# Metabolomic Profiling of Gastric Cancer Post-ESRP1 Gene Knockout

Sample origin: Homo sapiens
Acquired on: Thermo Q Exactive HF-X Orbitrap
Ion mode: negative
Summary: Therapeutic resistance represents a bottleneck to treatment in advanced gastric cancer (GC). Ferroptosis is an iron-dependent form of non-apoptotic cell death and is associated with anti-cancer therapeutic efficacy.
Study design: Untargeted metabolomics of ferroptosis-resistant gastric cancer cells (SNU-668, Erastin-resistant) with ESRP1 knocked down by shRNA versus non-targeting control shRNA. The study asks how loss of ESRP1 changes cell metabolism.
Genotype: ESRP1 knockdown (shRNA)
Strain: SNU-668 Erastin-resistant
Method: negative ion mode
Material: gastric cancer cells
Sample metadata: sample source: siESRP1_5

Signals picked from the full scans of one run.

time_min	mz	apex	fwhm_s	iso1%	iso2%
6.27	338.270	8.5e5	2	-	-
6.27	434.267	8.0e5	3	34	-
6.27	146.932	6.2e5	11	-	-
6.27	118.926	5.7e5	5	-	-
6.27	401.265	4.1e5	2	-	-
6.27	288.769	3.8e5	21	-	-
6.27	260.767	3.2e5	11	-	-
6.27	404.247	3.2e5	6	-	-
6.27	262.764	3.0e5	10	-	-
6.28	463.293	2.7e6	2	24	-
6.28	293.179	2.1e6	4	15	-
6.28	299.259	1.5e6	3	-	-
6.28	840.530	8.5e5	5	77	64
6.28	659.512	5.5e5	5	-	-
6.28	313.791	4.0e5	14	-	-
6.28	542.301	3.4e5	2	-	-
6.28	557.286	3.2e5	3	-	-
6.28	399.137	3.1e5	3	-	-
6.29	383.142	3.2e6	4	25	35
6.29	410.161	1.3e6	4	19	-
6.29	709.505	1.1e6	7	52	48
6.29	422.267	1.1e6	3	-	-
6.29	337.184	9.2e5	5	23	-
6.29	287.223	6.4e5	5	-	-
6.29	745.556	6.3e5	17	40	-
6.29	297.207	5.9e5	2	-	-
6.29	460.283	5.1e5	3	-	-
6.29	685.529	3.3e5	6	-	-
6.29	825.548	3.1e5	9	-	-
6.30	269.212	1.7e6	5	26	-
6.30	719.534	7.6e5	5	58	-
6.30	393.171	7.0e5	4	-	-
6.30	850.558	6.3e5	4	52	-
6.30	81.977	4.6e5	9	-	-
6.30	441.101	4.3e5	4	-	-
6.30	399.116	4.3e5	4	-	-
6.30	536.252	1.4e6	3	35	25
6.30	510.236	6.5e5	3	-	-
6.30	465.309	6.1e5	2	-	-
6.30	563.270	5.8e5	3	-	-
6.30	778.559	4.7e5	15	-	-
6.30	356.226	3.7e5	3	-	-
6.30	160.915	3.4e5	13	-	-
6.31	195.800	6.3e5	18	-	-
6.31	119.907	4.2e5	14	-	-
6.31	146.958	3.2e5	3	-	-
6.32	522.283	1.5e6	4	27	-
6.32	301.217	1.2e6	2	-	-
6.32	281.248	1.2e6	6	27	-
6.32	183.012	6.6e5	15	-	-
6.32	822.458	5.6e5	6	-	-
6.32	464.055	3.5e5	2	-	-
6.33	774.528	3.7e6	7	54	13
6.33	257.212	3.2e6	3	20	-
6.33	714.507	1.8e6	7	35	-
6.33	571.288	1.5e6	4	32	-
6.33	295.228	1.0e6	4	-	-
6.33	337.205	5.5e5	6	-	-
6.33	824.457	4.5e5	7	-	-
6.33	435.251	3.4e5	2	-	-
6.33	303.145	3.3e5	3	-	-
6.34	196.811	2.9e6	36	-	-
6.34	748.512	2.1e6	5	31	-
6.34	209.094	6.0e5	19	-	-
6.34	151.873	1.8e6	27	-	-
6.34	283.228	8.3e5	3	-	-
6.34	735.521	6.6e5	6	59	-
6.34	136.898	5.5e5	4	-	-
6.34	131.034	2.9e5	4	-	-
6.34	303.098	2.9e5	4	-	-
6.35	540.330	3.6e6	3	37	-
6.35	738.484	2.6e6	7	39	32
6.35	363.209	2.4e6	2	-	-
6.35	488.074	1.5e6	2	-	-
6.35	197.861	1.3e6	8	-	-
6.35	490.070	1.1e6	2	-	-
6.35	549.312	9.7e5	2	-	-
6.35	688.491	7.2e5	7	44	-
6.35	483.272	7.1e5	5	-	-
6.35	365.206	6.6e5	2	-	-
6.35	146.999	5.2e5	5	-	-
6.35	218.965	4.4e5	11	-	-
6.35	153.834	4.1e5	7	-	-
6.35	496.268	3.0e5	4	-	-
6.35	362.237	3.0e5	3	-	-
6.35	514.385	3.0e5	2	-	-
6.36	376.262	3.8e6	4	17	32
6.36	494.241	3.0e6	3	23	41
6.36	597.304	2.8e6	5	33	-
6.36	397.158	2.4e6	6	24	34
6.36	388.252	2.3e6	5	21	-
6.36	340.285	1.8e6	2	-	-
6.36	521.260	1.5e6	3	-	-
6.36	791.518	1.5e6	8	-	-
6.36	403.281	1.0e6	2	-	-
6.36	487.366	6.0e5	2	-	-
6.36	407.187	5.9e5	4	-	-
6.36	510.215	5.8e5	2	-	-
6.36	466.293	5.7e5	2	-	-
6.36	722.497	3.7e5	3	-	-
